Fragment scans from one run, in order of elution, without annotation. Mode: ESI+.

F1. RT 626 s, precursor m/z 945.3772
m/z 945.3728 intensiteit 100, m/z 921.3008 intensiteit 9, m/z 904.3298 intensiteit 3, m/z 616.9111 intensiteit 3, m/z 614.8836 intensiteit 2, m/z 928.7928 intensiteit 2, m/z 879.7253 intensiteit 2, m/z 702.5550 intensiteit 2, m/z 88.1135 intensiteit 1, m/z 612.8815 intensiteit 1, m/z 632.8323 intensiteit 1, m/z 928.9479 intensiteit 1, m/z 913.8927 intensiteit 1, m/z 904.2806 intensiteit 1, m/z 651.8749 intensiteit 1, m/z 615.8674 intensiteit 1, m/z 598.5131 intensiteit 1, m/z 598.5408 intensiteit 1.

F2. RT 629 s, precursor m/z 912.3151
m/z 912.3148 intensiteit 100, m/z 608.8597 intensiteit 22, m/z 609.8675 intensiteit 22, m/z 607.8535 intensiteit 19, m/z 610.8705 intensiteit 16, m/z 611.8764 intensiteit 10, m/z 591.5309 intensiteit 7, m/z 612.8846 intensiteit 6, m/z 895.7756 intensiteit 4, m/z 565.5153 intensiteit 3, m/z 625.5242 intensiteit 3, m/z 613.8907 intensiteit 3, m/z 639.5404 intensiteit 2, m/z 611.5045 intensiteit 2, m/z 630.6185 intensiteit 2, m/z 639.5898 intensiteit 1, m/z 606.8434 intensiteit 1, m/z 628.5998 intensiteit 1, m/z 627.5328 intensiteit 1, m/z 653.5643 intensiteit 1, m/z 877.8141 intensiteit 1, m/z 613.5126 intensiteit 1.

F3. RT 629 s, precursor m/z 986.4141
m/z 986.4076 intensiteit 100, m/z 88.1130 intensiteit 7, m/z 969.8314 intensiteit 4, m/z 969.7643 intensiteit 3, m/z 637.5566 intensiteit 3, m/z 638.5431 intensiteit 2, m/z 639.5798 intensiteit 2, m/z 639.5481 intensiteit 2, m/z 969.8461 intensiteit 2, m/z 86.0721 intensiteit 2, m/z 951.9993 intensiteit 1, m/z 926.9344 intensiteit 1, m/z 917.2612 intensiteit 1, m/z 587.4794 intensiteit 1, m/z 969.9150 intensiteit 1, m/z 968.9733 intensiteit 1, m/z 951.9274 intensiteit 1, m/z 951.9623 intensiteit 1, m/z 918.2651 intensiteit 1, m/z 868.7508 intensiteit 1, m/z 719.5339 intensiteit 1, m/z 89.1191 intensiteit 1.

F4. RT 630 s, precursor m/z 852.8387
m/z 579.5259 intensiteit 100, m/z 578.5222 intensiteit 79, m/z 553.5098 intensiteit 52, m/z 552.5073 intensiteit 48, m/z 577.5201 intensiteit 22, m/z 551.4987 intensiteit 20, m/z 817.6632 intensiteit 5, m/z 565.5126 intensiteit 4, m/z 801.6304 intensiteit 3, m/z 550.4882 intensiteit 3, m/z 581.5402 intensiteit 3, m/z 580.5386 intensiteit 3, m/z 835.7706 intensiteit 3, m/z 607.5570 intensiteit 3, m/z 564.5093 intensiteit 3, m/z 593.5452 intensiteit 2.

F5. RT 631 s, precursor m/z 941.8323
m/z 941.8222 intensiteit 100, m/z 856.7431 intensiteit 28, m/z 881.7673 intensiteit 2, m/z 59.0618 intensiteit 2, m/z 857.7468 intensiteit 1, m/z 923.9049 intensiteit 1, m/z 883.7618 intensiteit 1, m/z 829.7288 intensiteit 1, m/z 881.6877 intensiteit 1, m/z 905.7474 intensiteit 1, m/z 924.8281 intensiteit 1.

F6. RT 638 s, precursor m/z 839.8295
m/z 839.8170 intensiteit 100, m/z 566.5220 intensiteit 18, m/z 552.5068 intensiteit 12, m/z 565.5190 intensiteit 10, m/z 580.5389 intensiteit 7, m/z 538.4897 intensiteit 7, m/z 551.5030 intensiteit 6, m/z 537.4874 intensiteit 4, m/z 579.5332 intensiteit 3, m/z 766.7399 intensiteit 3, m/z 594.5540 intensiteit 1, m/z 700.6953 intensiteit 1.

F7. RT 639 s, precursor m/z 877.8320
m/z 578.5220 intensiteit 100, m/z 604.5375 intensiteit 72, m/z 577.5186 intensiteit 54, m/z 576.5046 intensiteit 38, m/z 603.5338 intensiteit 33, m/z 606.5537 intensiteit 28, m/z 580.5377 intensiteit 27, m/z 575.5020 intensiteit 20, m/z 579.5342 intensiteit 14, m/z 605.5514 intensiteit 12, m/z 552.5069 intensiteit 7, m/z 860.7846 intensiteit 6, m/z 551.5008 intensiteit 3, m/z 550.4864 intensiteit 3.

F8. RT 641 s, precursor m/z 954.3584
m/z 954.3573 intensiteit 100, m/z 655.5612 intensiteit 59, m/z 937.8224 intensiteit 53, m/z 681.5820 intensiteit 27, m/z 653.5477 intensiteit 25, m/z 577.5164 intensiteit 23, m/z 605.5457 intensiteit 21, m/z 603.5343 intensiteit 10, m/z 608.5703 intensiteit 7, m/z 609.5670 intensiteit 7, m/z 627.5326 intensiteit 7, m/z 683.5964 intensiteit 5, m/z 869.7590 intensiteit 5, m/z 607.5670 intensiteit 5, m/z 847.5425 intensiteit 4, m/z 652.5348 intensiteit 4, m/z 631.5646 intensiteit 4, m/z 315.2696 intensiteit 4, m/z 343.2990 intensiteit 3, m/z 629.5511 intensiteit 3, m/z 919.8146 intensiteit 3.

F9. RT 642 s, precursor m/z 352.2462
m/z 74.0975 intensiteit 100, m/z 352.2483 intensiteit 41, m/z 59.0629 intensiteit 4, m/z 279.0886 intensiteit 2.

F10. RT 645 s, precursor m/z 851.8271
m/z 851.8309 intensiteit 100, m/z 579.5327 intensiteit 20, m/z 551.5032 intensiteit 15, m/z 578.5205 intensiteit 7, m/z 552.5040 intensiteit 3, m/z 577.5204 intensiteit 3, m/z 778.7427 intensiteit 3, m/z 565.5170 intensiteit 1, m/z 607.5632 intensiteit 1, m/z 800.6249 intensiteit 1, m/z 816.6497 intensiteit 1, m/z 816.6742 intensiteit 1.

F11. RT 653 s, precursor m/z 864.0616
m/z 590.5585 intensiteit 100, m/z 564.5410 intensiteit 71, m/z 589.5547 intensiteit 43, m/z 563.5386 intensiteit 34, m/z 846.7975 intensiteit 23, m/z 578.5193 intensiteit 20, m/z 577.5158 intensiteit 11, m/z 591.5639 intensiteit 9, m/z 565.5491 intensiteit 6, m/z 604.5389 intensiteit 3, m/z 579.5280 intensiteit 3, m/z 592.5770 intensiteit 3, m/z 847.7914 intensiteit 2.

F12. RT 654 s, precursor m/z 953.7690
m/z 871.7722 intensiteit 100, m/z 953.7778 intensiteit 59.

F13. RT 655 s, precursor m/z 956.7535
m/z 871.7724 intensiteit 100, m/z 655.5643 intensiteit 89, m/z 939.8351 intensiteit 44, m/z 607.5647 intensiteit 41, m/z 956.7394 intensiteit 25, m/z 683.5970 intensiteit 15, m/z 579.5363 intensiteit 9, m/z 315.2681 intensiteit 8, m/z 657.5804 intensiteit 8, m/z 605.5475 intensiteit 6, m/z 874.7863 intensiteit 5, m/z 912.7679 intensiteit 4, m/z 341.3060 intensiteit 4, m/z 297.2575 intensiteit 3, m/z 627.5375 intensiteit 3, m/z 601.5164 intensiteit 3, m/z 633.5711 intensiteit 2, m/z 659.5904 intensiteit 2.

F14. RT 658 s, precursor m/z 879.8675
m/z 879.8638 intensiteit 100, m/z 579.5344 intensiteit 21, m/z 607.5652 intensiteit 8, m/z 593.5505 intensiteit 3, m/z 806.7748 intensiteit 2, m/z 551.5024 intensiteit 1, m/z 578.5213 intensiteit 1, m/z 606.5528 intensiteit 1, m/z 580.5396 intensiteit 1.

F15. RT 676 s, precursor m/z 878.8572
m/z 605.5789 intensiteit 100, m/z 579.5449 intensiteit 48, m/z 577.5361 intensiteit 41, m/z 861.8354 intensiteit 18, m/z 578.5236 intensiteit 16, m/z 607.6002 intensiteit 15, m/z 591.5607 intensiteit 15, m/z 565.5532 intensiteit 14, m/z 593.5821 intensiteit 11, m/z 619.5950 intensiteit 9, m/z 843.8585 intensiteit 7, m/z 633.6191 intensiteit 5, m/z 604.5192 intensiteit 5, m/z 818.5464 intensiteit 4, m/z 563.5479 intensiteit 4, m/z 861.8982 intensiteit 4, m/z 861.9337 intensiteit 4, m/z 819.5320 intensiteit 4, m/z 811.8217 intensiteit 4, m/z 794.5046 intensiteit 4, m/z 563.5137 intensiteit 4, m/z 619.5708 intensiteit 3.

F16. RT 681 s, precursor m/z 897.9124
m/z 897.9052 intensiteit 100, m/z 824.8224 intensiteit 2, m/z 894.9536 intensiteit 1, m/z 824.7971 intensiteit 1, m/z 895.0552 intensiteit 1.

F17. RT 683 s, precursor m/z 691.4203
m/z 413.2664 intensiteit 100, m/z 301.1408 intensiteit 32, m/z 691.4155 intensiteit 32.

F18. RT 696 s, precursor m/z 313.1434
m/z 149.0220 intensiteit 100, m/z 91.0552 intensiteit 65, m/z 313.1431 intensiteit 43, m/z 205.0844 intensiteit 26, m/z 269.0323 intensiteit 12, m/z 281.2511 intensiteit 4, m/z 239.0749 intensiteit 4, m/z 105.0284 intensiteit 4, m/z 65.0398 intensiteit 4, m/z 245.2322 intensiteit 3, m/z 296.2124 intensiteit 3, m/z 296.1968 intensiteit 3, m/z 226.9836 intensiteit 3, m/z 121.0270 intensiteit 3, m/z 210.9336 intensiteit 2.

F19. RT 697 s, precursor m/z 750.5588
m/z 750.5554 intensiteit 100, m/z 369.3508 intensiteit 27, m/z 88.1127 intensiteit 7, m/z 387.2851 intensiteit 2, m/z 709.3808 intensiteit 1, m/z 361.2694 intensiteit 1, m/z 609.5267 intensiteit 1, m/z 390.2712 intensiteit 1, m/z 367.3384 intensiteit 1, m/z 161.1329 intensiteit 1, m/z 748.1797 intensiteit 1, m/z 364.2631 intensiteit 1, m/z 733.6931 intensiteit 1, m/z 257.2231 intensiteit 1.

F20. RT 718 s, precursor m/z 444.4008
m/z 427.3778 intensiteit 100, m/z 185.1165 intensiteit 80, m/z 444.4024 intensiteit 37, m/z 315.2525 intensiteit 19, m/z 139.1114 intensiteit 12, m/z 297.2415 intensiteit 12, m/z 301.1411 intensiteit 12, m/z 121.1004 intensiteit 6, m/z 203.1280 intensiteit 5, m/z 102.1295 intensiteit 3, m/z 88.1132 intensiteit 3, m/z 302.1483 intensiteit 3, m/z 71.0870 intensiteit 2.

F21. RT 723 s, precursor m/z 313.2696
m/z 149.0225 intensiteit 100, m/z 91.0539 intensiteit 92, m/z 205.0842 intensiteit 27, m/z 269.0356 intensiteit 10, m/z 313.2705 intensiteit 9, m/z 105.0290 intensiteit 5, m/z 239.0697 intensiteit 4, m/z 187.0314 intensiteit 3, m/z 296.1918 intensiteit 3, m/z 281.2481 intensiteit 2, m/z 121.0286 intensiteit 2, m/z 88.1137 intensiteit 2, m/z 296.2096 intensiteit 2.

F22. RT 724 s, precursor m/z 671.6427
m/z 671.6414 intensiteit 100, m/z 573.4849 intensiteit 4, m/z 393.2978 intensiteit 4, m/z 551.5028 intensiteit 3, m/z 635.1016 intensiteit 2, m/z 123.1166 intensiteit 2, m/z 635.6042 intensiteit 1, m/z 301.1383 intensiteit 1, m/z 669.4995 intensiteit 1, m/z 670.0079 intensiteit 1.

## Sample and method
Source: Mus musculus
Method: QTOF positive mode
Genotype: RAGE knockout
Material: macrophages
Study: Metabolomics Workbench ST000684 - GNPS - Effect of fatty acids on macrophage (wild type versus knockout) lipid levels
